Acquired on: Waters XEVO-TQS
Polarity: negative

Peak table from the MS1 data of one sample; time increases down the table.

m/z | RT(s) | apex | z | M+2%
322.902 | 316 | 2.6e6 | - | -
158.336 | 316 | 2.4e6 | - | -
328.920 | 316 | 2.3e6 | - | -
258.295 | 316 | 1.6e6 | - | -
134.322 | 318 | 1.2e7 | - | -
59.329 | 318 | 1.1e7 | - | -
235.307 | 318 | 5.0e6 | - | -
62.019 | 318 | 3.9e6 | - | -
213.151 | 318 | 3.4e6 | - | -
324.566 | 318 | 3.1e6 | - | -
324.310 | 318 | 3.0e6 | - | -
62.275 | 318 | 2.9e6 | - | -
203.354 | 318 | 2.9e6 | - | -
326.679 | 318 | 2.8e6 | - | -
334.427 | 318 | 2.4e6 | - | -
335.003 | 318 | 2.4e6 | - | -
225.382 | 318 | 2.3e6 | - | -
330.329 | 318 | 2.2e6 | - | -
278.401 | 318 | 2.2e6 | - | -
61.507 | 318 | 2.2e6 | - | -
345.504 | 318 | 1.9e6 | - | -
146.617 | 318 | 1.7e6 | - | -
188.818 | 318 | 1.5e6 | - | -
133.297 | 320 | 1.2e7 | - | -
136.691 | 320 | 1.2e7 | - | -
135.282 | 320 | 1.1e7 | - | -
135.346 | 320 | 1.0e7 | - | -
235.243 | 320 | 1.0e7 | - | -
233.322 | 320 | 5.5e6 | - | -
58.369 | 320 | 5.1e6 | - | -
59.393 | 320 | 5.0e6 | - | -
332.762 | 320 | 4.2e6 | - | -
61.827 | 320 | 3.9e6 | - | -
221.540 | 320 | 3.8e6 | - | -
330.521 | 320 | 3.6e6 | - | -
223.909 | 320 | 3.4e6 | - | -
159.681 | 320 | 3.2e6 | - | -
61.699 | 320 | 3.0e6 | - | -
326.487 | 320 | 2.2e6 | - | -
237.292 | 320 | 2.2e6 | - | -
254.965 | 320 | 1.9e6 | - | -
212.511 | 320 | 1.9e6 | - | -
325.207 | 320 | 1.9e6 | - | -
180.429 | 320 | 1.8e6 | - | -
326.295 | 320 | 1.6e6 | - | -
326.615 | 320 | 1.5e6 | - | -
233.258 | 322 | 1.1e7 | - | -
58.497 | 322 | 1.0e7 | - | -
136.307 | 322 | 7.6e6 | - | -
135.410 | 322 | 4.8e6 | - | -
61.635 | 322 | 3.6e6 | - | -
61.763 | 322 | 3.5e6 | - | -
146.809 | 322 | 3.3e6 | - | -
324.823 | 322 | 3.2e6 | - | -
169.479 | 322 | 2.8e6 | - | -
246.769 | 322 | 2.7e6 | - | -
279.041 | 322 | 2.4e6 | - | -
203.098 | 322 | 2.4e6 | - | -
328.664 | 322 | 2.2e6 | - | -
247.153 | 322 | 2.2e6 | - | -
326.359 | 322 | 1.8e6 | - | -
136.947 | 324 | 1.2e7 | - | -
137.075 | 324 | 1.1e7 | - | -
137.139 | 324 | 1.1e7 | - | -
168.646 | 324 | 7.2e6 | - | -
231.273 | 324 | 5.4e6 | - | -
253.812 | 324 | 5.2e6 | - | -
253.876 | 324 | 4.3e6 | - | -
237.228 | 324 | 3.7e6 | - | -
62.147 | 324 | 3.7e6 | - | -
324.438 | 324 | 3.4e6 | - | -
62.083 | 324 | 3.3e6 | - | -
189.330 | 324 | 3.1e6 | - | -
58.305 | 324 | 3.0e6 | - | -
134.194 | 324 | 2.9e6 | - | -
324.374 | 324 | 2.8e6 | - | -
326.551 | 324 | 2.7e6 | - | -
138.676 | 324 | 1.9e6 | - | -
234.090 | 324 | 1.8e6 | - | -
330.201 | 324 | 1.5e6 | - | -
147.065 | 326 | 2.5e6 | - | -
330.393 | 326 | 2.4e6 | - | -
322.325 | 326 | 2.3e6 | - | -
159.937 | 326 | 2.2e6 | - | -
216.801 | 326 | 2.2e6 | - | -
255.029 | 326 | 2.1e6 | - | -
221.411 | 326 | 2.1e6 | - | -
246.577 | 326 | 2.0e6 | - | -
253.940 | 328 | 3.7e6 | - | -
257.334 | 328 | 2.9e6 | - | -
202.585 | 328 | 2.3e6 | - | -
255.797 | 330 | 5.8e6 | - | -
257.462 | 330 | 4.7e6 | - | -
253.428 | 330 | 3.7e6 | - | -
276.416 | 330 | 2.0e6 | - | -
253.236 | 332 | 2.6e6 | - | -
322.582 | 332 | 2.3e6 | - | -
236.395 | 334 | 6.6e6 | - | -
223.076 | 334 | 5.3e6 | - | -
223.397 | 334 | 4.9e6 | - | -
223.012 | 334 | 4.8e6 | - | -
223.204 | 334 | 4.4e6 | - | -
222.820 | 334 | 4.4e6 | - | -
253.364 | 334 | 4.2e6 | - | -
239.085 | 334 | 4.2e6 | - | -
223.333 | 334 | 3.6e6 | - | -
238.893 | 334 | 3.6e6 | - | -
238.829 | 334 | 3.5e6 | - | -
238.637 | 334 | 3.4e6 | - | -
238.765 | 334 | 3.3e6 | - | -
238.957 | 334 | 3.3e6 | - | -
222.884 | 334 | 3.0e6 | - | -
239.021 | 334 | 2.8e6 | - | -
238.573 | 334 | 2.5e6 | - | -
276.480 | 334 | 2.3e6 | - | -
223.268 | 336 | 4.3e6 | - | -
238.508 | 336 | 3.7e6 | - | -
239.149 | 336 | 3.7e6 | - | -
254.068 | 336 | 3.2e6 | - | -
222.756 | 336 | 3.0e6 | - | -
238.701 | 336 | 3.0e6 | - | -
276.672 | 336 | 2.2e6 | - | -
61.891 | 339 | 4.3e6 | - | -
225.125 | 339 | 4.2e6 | - | -
61.763 | 339 | 3.6e6 | - | -
62.211 | 339 | 3.5e6 | - | -
147.001 | 339 | 2.5e6 | - | -
345.568 | 339 | 1.9e6 | - | -
58.497 | 341 | 9.3e6 | - | -
255.605 | 341 | 6.5e6 | - | -
58.433 | 341 | 6.3e6 | - | -
137.268 | 341 | 5.5e6 | - | -
227.239 | 341 | 2.8e6 | - | -
256.246 | 341 | 2.8e6 | - | -
183.118 | 341 | 2.7e6 | - | -
159.425 | 341 | 2.6e6 | - | -
212.575 | 341 | 2.3e6 | - | -
279.105 | 341 | 2.2e6 | - | -
225.894 | 341 | 2.1e6 | - | -
132.337 | 343 | 1.2e7 | - | -
59.329 | 343 | 9.8e6 | - | -
257.782 | 343 | 4.9e6 | - | -
132.208 | 343 | 3.2e6 | - | -
207.196 | 343 | 2.9e6 | - | -
147.065 | 343 | 2.6e6 | - | -
160.129 | 343 | 2.6e6 | - | -
179.340 | 343 | 2.6e6 | - | -
156.351 | 343 | 2.6e6 | - | -
62.275 | 343 | 2.5e6 | - | -
159.937 | 343 | 2.3e6 | - | -
213.279 | 343 | 2.3e6 | - | -
147.258 | 343 | 2.3e6 | - | -
254.261 | 343 | 2.1e6 | - | -
207.388 | 343 | 2.1e6 | - | -
181.389 | 343 | 1.5e6 | - | -
133.297 | 345 | 1.1e7 | - | -
135.346 | 345 | 6.6e6 | - | -
157.440 | 345 | 6.1e6 | - | -
133.361 | 345 | 4.3e6 | - | -
61.955 | 345 | 3.7e6 | - | -
61.635 | 345 | 3.6e6 | - | -
171.144 | 345 | 3.1e6 | - | -
233.386 | 345 | 3.1e6 | - | -
334.683 | 345 | 2.8e6 | - | -
58.305 | 345 | 2.4e6 | - | -
188.882 | 345 | 2.4e6 | - | -
244.912 | 345 | 2.0e6 | - | -
157.248 | 345 | 1.4e6 | - | -
136.307 | 347 | 8.4e6 | - | -
155.454 | 347 | 8.2e6 | - | -
171.400 | 347 | 3.5e6 | - | -
171.080 | 347 | 3.2e6 | - | -
171.336 | 347 | 3.1e6 | - | -
170.887 | 347 | 2.9e6 | - | -
221.924 | 347 | 2.8e6 | - | -
170.759 | 347 | 2.5e6 | - | -
171.464 | 347 | 2.3e6 | - | -
202.713 | 347 | 2.3e6 | - | -
225.766 | 347 | 2.1e6 | - | -
256.758 | 347 | 1.9e6 | - | -
225.574 | 347 | 1.9e6 | - | -
247.217 | 347 | 1.9e6 | - | -
347.745 | 347 | 1.8e6 | - | -
332.826 | 347 | 1.7e6 | - | -
324.182 | 347 | 1.5e6 | - | -
257.526 | 349 | 4.1e6 | - | -
170.951 | 349 | 3.8e6 | - | -
326.936 | 349 | 3.2e6 | - | -
255.029 | 349 | 2.5e6 | - | -
202.777 | 349 | 2.0e6 | - | -
171.016 | 351 | 2.6e6 | - | -
253.492 | 353 | 3.5e6 | - | -
257.270 | 353 | 3.0e6 | - | -
278.337 | 353 | 2.1e6 | - | -
255.925 | 355 | 6.5e6 | - | -
255.989 | 355 | 5.6e6 | - | -
253.556 | 355 | 4.8e6 | - | -
257.590 | 355 | 4.5e6 | - | -
257.910 | 355 | 4.3e6 | - | -
236.267 | 355 | 4.2e6 | - | -
230.184 | 355 | 2.7e6 | - | -
234.154 | 357 | 4.1e6 | - | -
278.785 | 357 | 2.5e6 | - | -
253.236 | 357 | 2.3e6 | - | -
254.901 | 357 | 2.2e6 | - | -
277.056 | 359 | 3.6e6 | - | -
257.974 | 359 | 3.5e6 | - | -
225.702 | 359 | 3.4e6 | - | -
276.480 | 361 | 3.4e6 | - | -
225.830 | 361 | 3.1e6 | - | -
277.120 | 361 | 2.5e6 | - | -
238.701 | 361 | 1.7e6 | - | -
59.265 | 363 | 1.2e7 | - | -
135.282 | 363 | 1.2e7 | - | -
133.297 | 363 | 1.1e7 | - | -
136.371 | 363 | 9.0e6 | - | -
58.497 | 363 | 8.4e6 | - | -
135.346 | 363 | 7.3e6 | - | -
58.433 | 363 | 5.0e6 | - | -
179.340 | 363 | 4.2e6 | - | -
257.718 | 363 | 4.1e6 | - | -
62.083 | 363 | 3.7e6 | - | -
61.699 | 363 | 3.5e6 | - | -
322.710 | 363 | 3.3e6 | - | -
231.273 | 363 | 3.2e6 | - | -
347.361 | 363 | 3.1e6 | - | -
278.849 | 363 | 2.7e6 | - | -
222.052 | 363 | 2.7e6 | - | -
222.116 | 363 | 2.7e6 | - | -
254.773 | 363 | 2.4e6 | - | -
276.736 | 363 | 2.3e6 | - | -
347.937 | 363 | 2.1e6 | - | -
212.575 | 363 | 1.8e6 | - | -
253.620 | 365 | 5.1e6 | - | -
256.117 | 365 | 4.4e6 | - | -
256.182 | 365 | 4.2e6 | - | -
61.763 | 365 | 4.0e6 | - | -
276.800 | 365 | 3.5e6 | - | -
233.386 | 365 | 3.1e6 | - | -
61.891 | 365 | 3.1e6 | - | -
322.453 | 365 | 3.0e6 | - | -
146.681 | 365 | 3.0e6 | - | -
221.668 | 365 | 2.9e6 | - | -
159.809 | 365 | 2.7e6 | - | -
61.571 | 365 | 2.6e6 | - | -
276.544 | 365 | 2.5e6 | - | -
278.529 | 365 | 2.4e6 | - | -
246.385 | 365 | 2.2e6 | - | -
278.977 | 365 | 2.2e6 | - | -
278.465 | 365 | 2.2e6 | - | -
226.214 | 365 | 2.1e6 | - | -
276.992 | 365 | 2.1e6 | - | -
244.464 | 365 | 2.0e6 | - | -
345.760 | 365 | 1.8e6 | - | -
59.329 | 367 | 9.6e6 | - | -
255.669 | 367 | 7.5e6 | - | -
147.258 | 367 | 4.3e6 | - | -
322.389 | 367 | 3.1e6 | - | -
322.582 | 367 | 3.1e6 | - | -
254.197 | 367 | 2.7e6 | - | -
258.231 | 367 | 2.6e6 | - | -
326.871 | 367 | 2.5e6 | - | -
61.635 | 367 | 2.4e6 | - | -
225.894 | 367 | 2.2e6 | - | -
259.831 | 367 | 2.0e6 | - | -
276.672 | 367 | 2.0e6 | - | -
155.262 | 367 | 2.0e6 | - | -
136.883 | 369 | 1.2e7 | - | -
255.861 | 369 | 6.2e6 | - | -
257.654 | 369 | 4.6e6 | - | -
279.041 | 369 | 3.8e6 | - | -
62.147 | 369 | 3.2e6 | - | -
276.608 | 369 | 3.2e6 | - | -
255.157 | 369 | 3.1e6 | - | -
322.517 | 369 | 2.7e6 | - | -
297.866 | 369 | 2.6e6 | - | -
221.411 | 369 | 2.5e6 | - | -
226.022 | 369 | 2.5e6 | - | -
326.615 | 369 | 2.1e6 | - | -
189.842 | 369 | 1.9e6 | - | -
296.649 | 371 | 1.0e7 | - | -
297.610 | 371 | 8.9e6 | - | -
297.738 | 371 | 6.7e6 | - | -
297.674 | 371 | 6.6e6 | - | -
298.122 | 371 | 4.2e6 | - | -
296.585 | 371 | 4.1e6 | - | -
298.186 | 371 | 4.0e6 | - | -
257.846 | 371 | 3.5e6 | - | -
297.994 | 371 | 3.3e6 | - | -
278.913 | 371 | 3.0e6 | - | -
298.314 | 371 | 2.7e6 | - | -
298.250 | 371 | 2.7e6 | - | -
253.748 | 373 | 5.4e6 | - | -
212.511 | 373 | 2.6e6 | - | -
322.966 | 373 | 2.5e6 | - | -
347.425 | 373 | 2.4e6 | - | -
254.261 | 373 | 2.3e6 | - | -
230.184 | 373 | 2.0e6 | - | -
322.902 | 375 | 2.8e6 | - | -
232.169 | 375 | 2.3e6 | - | -
226.278 | 379 | 2.3e6 | - | -
244.976 | 381 | 1.9e6 | - | -
245.040 | 381 | 1.8e6 | - | -
312.337 | 383 | 1.1e7 | - | -
132.273 | 383 | 5.7e6 | - | -
58.433 | 383 | 3.4e6 | - | -
61.571 | 383 | 2.3e6 | - | -
312.209 | 385 | 1.2e7 | - | -
312.081 | 385 | 1.2e7 | - | -
312.273 | 385 | 1.1e7 | - | -
58.561 | 385 | 1.1e7 | - | -
312.593 | 385 | 1.1e7 | - | -
312.465 | 385 | 1.0e7 | - | -
312.145 | 385 | 9.7e6 | - | -
136.179 | 385 | 9.4e6 | - | -
312.401 | 385 | 9.3e6 | - | -
312.657 | 385 | 8.2e6 | - | -
137.204 | 385 | 7.6e6 | - | -
312.913 | 385 | 6.5e6 | - | -
313.233 | 385 | 6.1e6 | - | -
312.721 | 385 | 6.1e6 | - | -
313.105 | 385 | 5.6e6 | - | -
313.489 | 385 | 4.7e6 | - | -
313.361 | 385 | 4.4e6 | - | -
313.041 | 385 | 4.3e6 | - | -
61.763 | 385 | 3.9e6 | - | -
278.593 | 385 | 3.7e6 | - | -
182.606 | 385 | 3.4e6 | - | -
221.796 | 385 | 3.1e6 | - | -
182.542 | 385 | 2.5e6 | - | -
58.689 | 387 | 1.2e7 | - | -
59.329 | 387 | 1.2e7 | - | -
136.563 | 387 | 1.1e7 | - | -
58.625 | 387 | 1.1e7 | - | -
133.297 | 387 | 1.0e7 | - | -
59.265 | 387 | 9.8e6 | - | -
179.212 | 387 | 9.6e6 | - | -
136.243 | 387 | 8.3e6 | - | -
135.346 | 387 | 8.0e6 | - | -
312.977 | 387 | 7.9e6 | - | -
312.785 | 387 | 7.1e6 | - | -
156.287 | 387 | 6.2e6 | - | -
312.849 | 387 | 6.1e6 | - | -
313.169 | 387 | 5.1e6 | - | -
183.311 | 387 | 4.4e6 | - | -
254.004 | 387 | 4.1e6 | - | -
313.617 | 387 | 4.1e6 | - | -
62.083 | 387 | 3.8e6 | - | -
258.102 | 387 | 3.5e6 | - | -
278.657 | 387 | 3.4e6 | - | -
146.681 | 387 | 3.3e6 | - | -
278.721 | 387 | 3.3e6 | - | -
279.169 | 387 | 2.6e6 | - | -
249.650 | 387 | 2.3e6 | - | -
254.068 | 387 | 2.2e6 | - | -
135.282 | 389 | 1.2e7 | - | -
137.139 | 389 | 1.1e7 | - | -
136.499 | 389 | 1.1e7 | - | -
137.011 | 389 | 9.8e6 | - | -
137.075 | 389 | 9.4e6 | - | -
136.627 | 389 | 9.4e6 | - | -
136.435 | 389 | 8.5e6 | - | -
133.361 | 389 | 5.8e6 | - | -
137.268 | 389 | 5.7e6 | - | -
158.336 | 389 | 4.1e6 | - | -
137.332 | 389 | 4.0e6 | - | -
279.105 | 389 | 3.5e6 | - | -
159.489 | 389 | 2.7e6 | - | -
237.228 | 389 | 2.7e6 | - | -
147.258 | 392 | 4.0e6 | - | -
256.182 | 392 | 3.4e6 | - | -
225.702 | 392 | 3.0e6 | - | -
226.214 | 392 | 2.3e6 | - | -
326.487 | 398 | 1.1e7 | - | -
326.551 | 398 | 8.9e6 | - | -
225.830 | 398 | 3.4e6 | - | -
221.540 | 398 | 3.2e6 | - | -
326.359 | 400 | 1.2e7 | - | -
326.679 | 400 | 8.4e6 | - | -
327.320 | 400 | 7.6e6 | - | -
326.807 | 400 | 7.4e6 | - | -
326.871 | 400 | 6.0e6 | - | -
326.936 | 400 | 6.0e6 | - | -
327.128 | 400 | 5.7e6 | - | -
327.384 | 400 | 5.5e6 | - | -
327.256 | 400 | 5.4e6 | - | -
327.448 | 400 | 5.2e6 | - | -
327.000 | 400 | 4.9e6 | - | -
327.512 | 400 | 4.1e6 | - | -
327.576 | 400 | 3.0e6 | - | -
226.022 | 400 | 2.1e6 | - | -
225.510 | 402 | 3.1e6 | - | -
221.347 | 402 | 2.1e6 | - | -
326.615 | 404 | 1.0e7 | - | -
326.743 | 404 | 7.8e6 | - | -
213.343 | 404 | 3.6e6 | - | -
221.732 | 404 | 2.9e6 | - | -
221.668 | 404 | 2.5e6 | - | -
59.009 | 406 | 1.2e7 | - | -
325.911 | 406 | 1.2e7 | - | -
